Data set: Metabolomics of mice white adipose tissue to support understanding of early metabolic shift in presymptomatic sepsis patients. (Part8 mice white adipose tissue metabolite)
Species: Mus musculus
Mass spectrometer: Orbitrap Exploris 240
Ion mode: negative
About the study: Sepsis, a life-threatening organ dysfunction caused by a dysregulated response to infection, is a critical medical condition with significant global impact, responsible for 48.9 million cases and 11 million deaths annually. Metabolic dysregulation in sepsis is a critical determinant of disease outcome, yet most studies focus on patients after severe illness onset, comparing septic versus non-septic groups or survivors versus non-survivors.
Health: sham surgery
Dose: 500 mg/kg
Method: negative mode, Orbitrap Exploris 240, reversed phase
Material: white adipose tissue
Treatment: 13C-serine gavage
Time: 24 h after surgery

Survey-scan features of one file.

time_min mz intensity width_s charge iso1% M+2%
5.06 112.986 5.1e6 4 1 2 1
5.06 535.155 2.1e6 3 1 27 6
5.06 330.069 1.5e6 3 1 12 4
5.06 303.050 1.2e6 3 1 12 28
5.06 202.079 5.9e5 3 1 17 -
5.06 413.004 5.1e5 4 1 19 18
5.06 411.996 4.9e5 4 - - -
5.06 803.235 3.3e5 2 - - -
5.09 625.161 3.9e5 3 1 29 33
5.12 282.085 7.9e5 3 1 11 -
5.14 201.124 9.2e5 3 1 9 -
5.15 309.113 4.9e5 4 1 12 4
5.15 346.056 4.6e5 3 1 13 -
5.18 375.943 9.4e5 3 1 13 60
5.18 396.001 8.8e5 3 1 34 11
5.18 385.972 6.3e5 3 1 13 27
5.18 413.917 5.2e5 2 - - -
5.18 411.920 5.0e5 3 - - -
5.20 251.079 8.6e6 3 1 11 1
5.20 365.071 4.7e5 3 1 11 -
5.23 360.071 5.0e6 3 1 12 2
5.24 187.109 7.3e5 3 - - -
5.25 68.996 1.1e6 15 - - -
5.26 266.090 6.5e6 3 1 10 1
5.26 380.082 6.2e5 3 1 14 -
5.26 411.012 4.7e5 3 - - -
5.26 533.187 4.3e5 3 - - -
5.26 412.020 3.7e5 3 1 15 18
5.29 102.949 3.5e5 7 - - -
5.31 225.897 1.0e6 7 - - -
5.31 135.902 8.7e5 7 1 2 31
5.31 215.869 6.9e5 5 1 2 61
5.31 125.873 5.9e5 4 - - -
5.31 127.870 3.8e5 4 - - -
5.31 227.894 3.6e5 7 - - -
5.32 215.140 1.1e6 3 1 10 -
5.34 283.068 4.9e6 3 1 12 -
5.34 397.061 4.9e5 3 - - -
5.35 344.076 2.3e7 3 1 11 2
5.35 628.153 4.4e6 2 1 27 -
5.35 689.161 2.1e6 3 - - -
5.35 360.071 1.3e6 3 1 14 -
5.35 444.002 9.2e5 3 1 22 9
5.35 469.949 7.2e5 3 - - -
5.35 433.973 6.2e5 3 1 11 27
5.35 488.999 5.9e5 3 1 22 -
5.35 471.946 5.2e5 3 - - -
5.35 485.005 4.7e5 3 - - -
5.36 68.996 9.8e5 11 - - -
5.36 468.942 4.7e5 3 - - -
5.36 478.970 4.3e5 3 1 19 38
5.36 589.932 3.6e5 3 1 22 24
5.39 102.949 3.6e5 24 - - -
5.39 312.095 3.4e5 3 - - -
5.41 217.866 4.0e5 7 - - -
5.43 265.119 3.1e5 3 1 15 -
5.44 335.065 6.9e6 3 1 12 2
5.44 459.930 9.8e5 3 1 31 57
5.44 469.959 5.9e5 3 1 20 34
5.44 479.988 5.0e5 3 1 18 -
5.44 434.990 3.8e5 3 1 16 -
5.45 341.085 2.6e6 3 1 13 7
5.45 395.017 4.0e5 3 1 12 -
5.45 384.988 4.0e5 3 1 14 35
5.45 296.100 3.2e5 3 - - -
5.46 336.859 3.3e5 9 - - -
5.48 225.897 9.0e5 9 - - -
5.48 215.868 5.9e5 7 - - -
5.48 160.842 5.4e5 9 1 3 102
5.48 170.871 3.1e5 9 - - -
5.48 180.900 3.0e5 9 - - -
5.49 135.902 8.9e5 9 - - -
5.49 206.973 8.7e5 9 - - -
5.49 178.978 7.7e5 9 - - -
5.49 125.873 5.7e5 8 - - -
5.49 127.870 3.6e5 8 - - -
5.49 126.881 3.1e5 9 - - -
5.50 317.044 1.2e6 3 - - -
5.50 307.016 3.1e5 3 - - -
5.51 444.168 2.4e6 3 - - -
5.51 490.174 1.5e6 3 1 22 -
5.51 308.023 5.6e5 5 1 10 31
5.52 172.122 4.1e6 3 1 8 -
5.52 231.932 2.0e6 7 - - -
5.52 129.019 1.8e6 3 1 6 -
5.52 187.942 1.6e6 8 - - -
5.52 414.212 1.5e6 2 1 22 -
5.52 513.129 1.5e6 4 1 24 5
5.52 445.175 1.4e6 3 1 19 12
5.52 318.052 1.2e6 3 1 12 6
5.52 617.298 7.3e5 3 1 33 -
5.52 640.253 6.9e5 3 1 32 -
5.52 85.029 6.4e5 3 - - -
5.52 461.220 5.6e5 3 - - -
5.52 89.024 4.5e5 253 - - -
5.52 435.147 3.2e5 3 - - -
5.53 241.083 2.5e7 3 1 11 1
5.53 277.060 1.6e7 3 1 11 33
5.53 287.088 1.6e7 3 1 12 2
5.53 112.986 9.2e6 5 1 2 1
5.53 355.076 6.8e6 5 1 14 2
5.53 304.079 1.2e6 4 1 13 -
5.53 68.996 1.1e6 5 - - -
5.53 202.079 8.8e5 4 1 13 -
5.54 357.052 3.6e5 3 1 11 -
5.55 386.005 1.2e6 5 1 14 -
5.55 375.977 8.9e5 3 - - -
5.55 365.948 4.0e5 3 - - -
5.56 436.118 1.1e6 3 1 34 -
5.56 505.079 9.2e5 3 1 23 -
5.57 428.068 3.5e6 3 1 31 -
5.57 474.073 1.4e6 3 1 25 -
5.57 164.072 1.2e6 3 1 12 -
5.57 68.996 1.1e6 16 - - -
5.57 310.002 1.0e6 3 1 15 4
5.57 299.973 8.6e5 3 1 13 29
5.57 593.147 7.3e5 3 - - -
5.57 482.124 5.3e5 3 1 23 -
5.57 289.944 4.8e5 3 - - -
5.57 265.004 4.2e5 3 - - -
5.57 624.153 4.0e5 3 1 32 -
5.57 384.078 3.9e5 3 - - -
5.57 418.039 3.3e5 3 - - -
5.57 601.197 3.2e5 3 - - -
5.57 467.933 3.2e5 3 1 32 -
5.57 445.120 3.0e5 3 - - -
5.59 308.994 1.2e6 3 - - -
5.59 247.112 6.8e5 3 - - -
5.63 357.089 4.2e5 3 1 12 -
5.64 188.986 1.2e6 3 1 7 4
5.64 178.978 8.2e5 57 - - -
5.65 160.842 5.1e5 56 - - -
5.65 293.114 5.1e5 3 1 15 -
5.68 279.135 4.4e5 3 1 17 -
5.69 217.119 1.1e6 3 1 10 -
5.70 162.839 5.1e5 56 1 4 32
5.72 215.868 8.8e5 26 - - -
5.72 125.873 7.9e5 27 1 3 68
5.72 137.899 3.6e5 34 - - -
5.74 244.130 6.4e5 3 1 9 -
5.77 225.897 1.2e6 34 1 3 31
5.77 135.902 1.1e6 35 1 3 -
5.77 206.973 9.7e5 92 - - -
5.77 217.866 5.8e5 12 - - -
5.79 258.146 6.6e5 3 1 11 -
5.80 218.103 3.2e6 3 1 10 -
5.80 306.992 9.5e5 3 - - -
5.80 332.096 9.0e5 3 1 11 -
5.80 271.015 6.3e5 3 - - -
5.80 102.949 3.6e5 3 - - -
5.80 342.968 3.3e5 3 - - -
5.80 259.130 3.0e5 3 1 8 -
5.80 308.989 3.0e5 3 - - -
5.81 235.109 4.5e5 3 - - -
5.85 187.109 4.6e5 3 - - -
5.86 221.093 4.0e5 3 - - -
5.87 201.124 2.0e6 3 1 11 -
5.87 346.047 4.2e5 3 1 14 -
5.87 336.018 3.7e5 3 1 14 29
5.89 231.135 1.0e6 3 1 11 -
5.90 126.881 3.4e5 37 - - -
5.91 102.949 3.4e5 5 - - -
5.91 170.871 3.1e5 81 - - -
5.96 172.991 2.2e6 3 1 6 4
5.96 229.156 6.6e5 3 1 12 -
5.98 259.130 2.0e6 3 1 12 -
6.03 245.114 6.4e5 3 1 12 -
6.03 227.104 5.7e5 3 1 13 -
6.04 582.191 9.7e5 3 1 27 18
6.06 233.097 4.3e5 3 1 9 -
6.07 251.104 7.8e5 3 1 14 -
6.07 293.151 5.1e5 3 1 16 -
6.09 278.115 4.7e5 3 1 12 -
6.11 212.002 4.6e5 3 1 7 -
6.14 261.128 8.8e5 3 1 10 -
6.16 229.156 1.3e6 5 1 12 -
6.16 68.996 1.2e6 29 - - -
6.16 203.082 4.6e5 3 - - -
6.16 348.005 4.3e5 3 - - -
6.17 293.151 3.5e5 3 - - -
6.18 102.949 3.3e5 20 - - -
6.19 190.054 9.8e5 3 1 7 -
6.19 235.109 7.7e5 3 1 15 -
6.20 265.119 1.0e6 3 1 12 -
6.21 129.056 3.7e5 3 - - -
6.26 293.114 1.0e6 3 1 16 -
6.26 261.128 3.8e5 3 - - -
6.30 311.943 7.9e5 3 1 13 5
6.30 301.914 5.0e5 3 1 14 38
6.30 372.214 4.3e5 3 - - -
6.32 229.156 5.5e6 3 1 12 -
6.32 374.078 1.3e6 3 1 15 -
6.32 364.049 8.5e5 3 1 13 31
6.32 354.021 3.1e5 3 - - -
6.36 165.019 6.0e5 4 1 9 -
6.36 100.934 3.1e5 37 - - -
6.38 263.140 5.0e5 3 1 13 -
6.39 136.910 3.7e5 101 - - -
6.42 391.116 6.8e6 3 1 14 4
6.42 277.123 5.1e6 3 1 12 4
